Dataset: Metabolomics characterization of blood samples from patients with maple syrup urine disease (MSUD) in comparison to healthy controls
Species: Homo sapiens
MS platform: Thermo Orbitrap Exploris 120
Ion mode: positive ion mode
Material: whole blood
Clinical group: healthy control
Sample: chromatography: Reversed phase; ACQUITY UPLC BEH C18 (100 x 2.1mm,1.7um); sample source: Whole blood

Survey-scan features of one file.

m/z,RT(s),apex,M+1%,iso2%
373.235,127,2.5e5,22,-
792.574,127,2.4e5,-,-
812.520,127,1.3e5,-,-
838.608,127,1.1e5,-,-
368.280,127,1.8e5,-,-
389.209,127,1.7e5,-,-
406.280,127,1.5e5,-,-
457.304,127,1.3e5,-,-
444.309,128,1.4e6,23,-
421.233,128,4.5e5,26,-
437.207,128,2.3e5,-,-
282.279,128,3.3e5,-,-
149.023,128,1.1e5,-,-
546.356,128,6.5e5,37,-
279.159,128,3.1e5,-,-
449.327,128,1.6e5,-,-
704.516,130,1.2e5,40,-
748.548,130,1.1e5,-,-
321.166,130,3.0e5,-,-
660.490,130,1.8e5,36,-
816.576,130,3.9e5,54,-
858.584,130,3.6e5,-,-
616.463,130,2.2e5,-,-
813.546,130,1.8e5,-,-
139.123,130,1.8e5,-,-
746.534,130,1.1e5,-,-
528.411,131,3.3e5,34,-
572.437,131,3.2e5,35,-
860.602,131,1.2e5,48,-
772.549,131,1.5e6,-,-
336.311,131,3.5e5,20,-
484.385,131,3.4e5,33,-
440.358,131,3.2e5,26,-
308.280,131,2.4e5,-,-
329.270,131,1.9e5,-,-
838.558,131,1.7e5,-,-
313.235,131,1.7e5,-,-
357.261,131,1.3e5,-,-
401.287,131,1.2e5,-,-
396.332,131,3.5e5,24,-
756.554,131,2.7e5,-,-
352.306,131,2.7e5,-,-
291.253,131,1.9e5,-,-
335.279,131,1.2e5,-,-
384.347,131,1.2e5,-,-
795.535,132,1.6e5,-,-
837.605,132,3.4e5,-,-
380.337,132,2.2e5,23,-
448.291,132,3.1e5,31,-
530.324,132,2.1e5,37,-
757.558,132,1.4e5,-,-
130.159,133,1.4e6,-,-
456.335,133,1.1e5,59,-
794.531,133,3.7e5,-,-
101.071,133,1.6e6,-,-
175.034,133,1.1e5,-,-
530.348,134,1.1e5,-,-
478.348,134,1.0e5,-,-
550.629,134,1.2e5,-,-
675.262,134,1.2e5,42,-
442.353,135,1.1e5,-,-
695.359,135,1.8e5,36,-
618.247,135,1.2e5,-,-
414.321,135,1.1e5,-,-
75.819,135,1.1e5,-,-
546.400,135,1.1e5,-,-
378.321,135,7.7e5,19,-
637.306,135,5.9e5,37,9
458.348,135,1.8e5,31,-
502.374,135,1.6e5,-,-
630.479,135,1.2e5,-,-
659.288,136,3.5e5,34,-
406.353,136,2.6e5,27,-
586.453,136,1.8e5,34,-
542.427,136,2.2e5,33,-
576.332,137,6.3e5,42,10
498.400,137,2.5e5,28,-
366.321,137,2.4e5,16,-
454.374,137,2.2e5,27,-
548.301,137,2.0e5,39,-
322.295,137,1.7e5,-,-
524.360,137,1.4e5,-,-
410.348,137,2.3e5,28,-
586.309,137,1.7e5,-,-
545.341,137,1.5e5,-,-
327.251,137,1.5e5,-,-
554.393,137,1.5e5,-,-
371.277,137,1.3e5,-,-
531.274,137,1.2e5,40,-
415.303,137,1.1e5,-,-
594.377,137,4.3e5,-,-
305.269,137,1.6e5,-,-
452.337,137,1.3e5,-,-
450.321,138,4.6e5,-,-
111.522,139,1.7e5,-,-
99.014,139,1.5e5,-,-
195.993,139,1.4e5,-,-
118.528,139,1.2e5,-,-
463.343,139,1.2e5,51,-
296.146,139,3.8e5,31,-
97.515,139,1.4e5,-,-
316.660,140,1.6e5,37,-
110.521,140,1.5e5,-,-
282.910,140,1.1e5,-,-
161.970,140,1.0e5,-,-
89.507,140,1.2e6,-,-
112.018,140,8.1e5,-,-
247.167,140,5.1e5,-,-
131.534,140,4.8e5,-,-
113.964,140,3.9e5,-,-
109.023,140,3.5e5,-,-
159.969,140,3.0e5,-,-
205.017,140,2.3e5,-,-
90.507,140,1.6e5,-,-
143.959,140,1.5e5,-,-
437.303,140,1.3e5,-,-
288.641,140,1.3e5,-,-
99.014,140,1.2e5,-,-
109.522,140,1.1e5,-,-
141.959,140,8.9e5,-,-
534.296,140,8.4e5,27,-
644.495,140,6.8e5,38,8
140.996,140,2.4e5,-,-
415.321,140,2.4e5,30,-
480.345,140,2.1e5,32,-
226.012,140,2.0e5,-,-
427.246,140,1.8e5,-,-
180.990,140,1.8e5,-,-
797.529,140,1.6e5,57,-
132.531,140,1.4e5,-,-
418.748,140,1.4e5,-,-
596.265,140,1.3e5,-,-
595.381,140,1.2e5,-,-
119.014,140,1.2e5,-,-
453.277,140,1.1e5,-,-
600.469,140,1.4e6,34,7
154.990,140,1.3e6,4,-
186.981,140,9.9e5,-,-
818.591,140,7.9e5,49,17
773.553,140,6.9e5,-,-
110.522,140,5.8e5,-,-
454.293,140,5.5e5,27,-
480.309,140,4.8e5,-,-
139.988,140,4.2e5,-,-
533.345,140,4.0e5,20,-
561.397,140,3.4e5,28,-
688.521,140,3.3e5,40,-
130.533,140,3.3e5,-,-
577.371,140,3.1e5,28,-
99.512,140,2.6e5,-,-
621.398,140,2.5e5,-,-
689.560,140,2.2e5,-,-
406.748,140,2.2e5,48,-
536.390,140,2.2e5,63,-
558.403,140,1.9e5,73,-
605.424,140,1.7e5,30,-
841.577,140,1.7e5,-,-
443.220,140,1.6e5,34,-
602.430,140,1.6e5,-,-
820.526,140,1.5e5,-,-
86.953,140,1.3e5,-,-
451.325,140,1.3e5,-,-
345.257,140,1.2e5,-,-
744.555,140,1.2e5,-,-
580.417,140,1.2e5,-,-
665.424,140,1.2e5,-,-
741.528,140,1.2e5,43,-
628.500,140,1.1e5,-,-
209.946,140,1.1e5,-,-
408.368,141,9.7e5,-,-
452.395,141,7.5e5,-,-
473.345,141,6.5e5,26,-
496.421,141,6.4e5,31,-
517.371,141,4.6e5,25,-
540.447,141,3.6e5,35,-
381.340,141,3.4e5,-,-
489.319,141,2.5e5,27,-
430.322,141,2.2e5,-,-
584.473,141,2.0e5,42,-
188.979,141,1.4e5,-,-
352.291,141,1.3e5,54,-
130.522,141,1.2e5,-,-
351.283,141,1.2e5,-,-
812.520,141,1.0e5,-,-
445.293,141,1.5e5,-,-
401.266,141,1.5e5,-,-
357.240,141,1.2e5,-,-
385.292,141,5.2e5,-,-
514.377,141,2.4e5,60,-
121.966,141,2.1e5,-,-
429.319,141,9.2e5,-,-
409.372,141,2.5e5,-,-
453.398,141,1.8e5,-,-
363.310,142,3.9e5,-,-
492.364,142,2.9e5,20,-
337.314,142,1.2e5,-,-
796.526,142,2.9e5,-,-
666.435,142,2.7e5,35,-
386.296,142,1.2e5,-,-
856.547,142,1.0e5,-,-
560.312,142,1.6e5,-,-
336.311,143,5.2e5,-,-
341.266,143,3.4e5,20,-
384.347,143,2.0e5,23,-
492.866,143,1.3e5,-,-
364.342,143,7.7e5,22,-
448.337,143,1.7e5,-,-
319.284,144,2.3e5,-,-
610.184,144,4.8e5,-,-
840.573,144,3.3e5,-,-
398.363,144,1.9e5,35,-
311.306,144,1.1e5,-,-
811.605,144,6.1e5,-,-
804.553,144,3.6e5,-,-
790.589,144,1.2e5,44,40
758.534,144,1.2e5,-,-
470.350,144,2.3e5,60,-
746.565,144,2.0e5,-,-
622.409,144,1.2e5,45,-
612.181,145,1.7e5,-,-
611.185,145,2.4e5,-,-
371.101,145,1.5e5,-,-
478.410,145,1.3e5,-,-
450.379,145,3.5e5,32,-
582.208,145,1.6e5,49,36
556.172,145,1.0e5,-,-
83.061,146,8.7e5,-,-
99.056,146,5.1e5,-,-
87.092,146,5.0e5,-,-
111.092,146,4.2e5,-,-
113.108,146,2.4e5,-,-
165.114,146,2.3e5,-,-
84.081,146,1.0e5,-,-
174.128,146,1.2e5,-,-
422.287,146,1.2e5,-,-
554.176,146,3.6e5,46,-
409.201,146,2.0e5,-,-
399.211,146,1.7e5,-,-
377.229,146,1.1e6,18,9
658.511,146,5.9e5,41,10
702.537,146,3.7e5,41,-
636.424,146,2.9e5,40,-
146.980,147,1.5e6,-,-
226.951,147,1.2e5,-,-
614.484,147,9.8e5,34,9
510.437,147,7.2e5,29,7
531.387,147,3.1e5,30,-
195.123,147,3.1e5,-,-
725.557,147,2.2e5,52,-
805.556,147,2.1e5,-,-
575.413,147,1.8e5,29,-
619.440,147,1.1e5,-,-
799.567,147,1.6e5,-,-
481.312,147,1.3e5,-,-
554.463,148,2.6e5,29,-
503.335,148,1.8e5,30,-
487.361,148,8.8e5,26,6
343.286,148,4.1e5,-,-
116.107,148,4.0e5,-,-
809.590,148,3.2e5,-,-
459.308,148,1.6e5,36,-
466.410,148,1.6e6,28,5
377.326,148,6.9e5,24,-
82.053,148,1.7e5,-,-
342.780,148,1.1e5,-,-
350.326,149,1.2e6,20,-
399.308,149,1.1e6,22,-
355.282,149,8.1e5,18,-
151.096,149,2.3e5,-,-
733.558,149,1.9e5,-,-
421.352,149,1.8e5,25,-
297.290,149,1.4e5,-,-
772.584,149,1.2e5,-,-
371.256,149,1.2e5,-,-
415.282,149,1.2e5,-,-
333.300,149,3.8e5,20,-
723.542,150,1.1e5,-,-
650.440,150,8.4e5,-,-
672.422,150,1.7e5,48,-
360.257,150,1.6e5,-,-
476.275,150,1.2e5,-,-
768.555,150,1.2e5,-,-
675.544,150,6.5e5,-,-
702.563,150,3.6e5,-,-
282.279,150,1.3e5,-,-
342.278,150,1.9e5,-,-
145.170,150,1.2e5,-,-
115.123,151,2.2e5,-,-
676.547,151,2.6e5,-,-
732.554,151,4.1e5,-,-
788.614,151,3.1e5,-,-
84.398,151,2.0e5,-,-
651.443,151,3.2e5,-,-
740.523,151,2.0e5,-,-
744.591,151,1.3e5,-,-
810.601,152,1.2e6,-,-
701.560,152,8.3e5,-,-
84.286,152,4.3e5,-,-
510.356,152,2.6e5,-,-
343.787,152,2.0e5,-,-
766.575,152,1.6e5,-,-
775.568,152,7.1e5,-,-
766.539,152,1.7e5,-,-
417.336,152,1.1e5,-,-
811.669,153,1.1e5,-,-
781.053,153,1.2e5,-,-
182.985,153,6.5e5,7,-
729.591,153,2.1e5,-,-
672.526,153,1.5e5,-,-
110.522,153,1.1e5,-,-
758.533,154,1.1e5,-,-
110.020,154,1.2e6,-,-
154.990,154,2.1e5,-,-
98.512,154,5.4e5,-,-
89.507,154,2.0e5,-,-
141.959,154,1.8e5,-,-
83.061,154,9.8e5,-,-
87.092,154,5.4e5,-,-
99.056,154,3.7e5,-,-
111.092,154,3.1e5,-,-
123.079,154,1.9e5,-,-
816.623,156,1.2e5,-,-
452.395,156,1.5e6,-,-
774.565,156,1.4e6,-,-
785.589,156,8.0e5,-,-
628.500,156,2.3e5,-,-
365.345,156,1.5e5,-,-
496.421,156,8.5e5,-,-
540.447,156,5.1e5,35,-
413.324,156,4.5e5,24,-
584.474,156,3.4e5,41,-
391.342,156,3.4e5,-,-
480.426,156,3.1e5,29,-
482.361,156,2.6e5,-,-
101.071,157,1.6e6,-,-
436.400,157,8.6e5,24,-
116.144,157,5.5e5,-,-
457.350,157,4.6e5,28,-
501.376,157,1.4e5,-,-
453.398,157,3.9e5,16,-
497.424,157,2.3e5,-,-
392.373,157,7.4e5,25,-
364.342,158,7.8e5,-,-
347.316,158,1.5e5,33,-
508.376,158,1.1e5,34,-
369.297,158,3.5e5,-,-
789.621,158,1.5e5,-,-
622.408,159,1.5e5,-,-
643.293,159,1.5e5,-,-
666.369,159,8.0e5,40,10
638.337,160,5.7e5,34,10
628.195,160,1.7e5,49,36
776.581,160,7.7e5,42,13
621.311,160,1.9e5,-,-
84.510,161,1.6e5,-,-
101.071,161,1.3e6,-,-
798.564,161,3.2e5,-,-
796.547,162,4.8e5,47,17
832.586,162,1.8e5,56,-
754.537,162,1.5e5,-,-
103.131,162,5.9e5,-,-
101.071,162,1.3e6,-,-
207.124,163,1.6e5,-,-
99.056,163,5.1e5,-,-
123.079,163,2.3e5,-,-
83.061,163,8.2e5,-,-
87.092,163,6.2e5,-,-
111.092,163,4.0e5,-,-
97.076,163,3.6e5,-,-
113.108,163,2.9e5,-,-
72.081,163,1.9e5,-,-
123.092,163,1.5e5,-,-
708.512,163,4.2e5,47,-
800.581,163,3.4e5,-,-
680.481,163,2.3e5,52,-
794.606,163,1.7e5,-,-
822.563,163,1.3e5,55,-
824.580,163,1.3e5,59,-
207.159,164,2.3e5,-,-
251.185,164,1.8e5,-,-
82.048,164,1.3e5,-,-
84.286,164,3.8e5,-,-
802.596,164,3.3e5,47,-
663.454,164,1.5e5,-,-
546.353,164,3.6e5,-,-
101.071,166,1.3e6,-,-
801.584,166,1.7e5,-,-
383.331,167,1.5e5,-,-
664.456,167,1.3e5,-,-
536.166,167,6.6e5,42,26
525.375,167,5.0e5,-,-
285.298,167,2.4e5,-,-
83.061,167,6.0e5,-,-
87.092,167,3.9e5,-,-
111.092,167,2.8e5,-,-
146.980,167,1.5e6,-,-
419.352,168,1.3e5,28,-
284.295,168,1.3e6,-,-
83.061,168,5.1e5,-,-
87.092,168,4.9e5,-,-
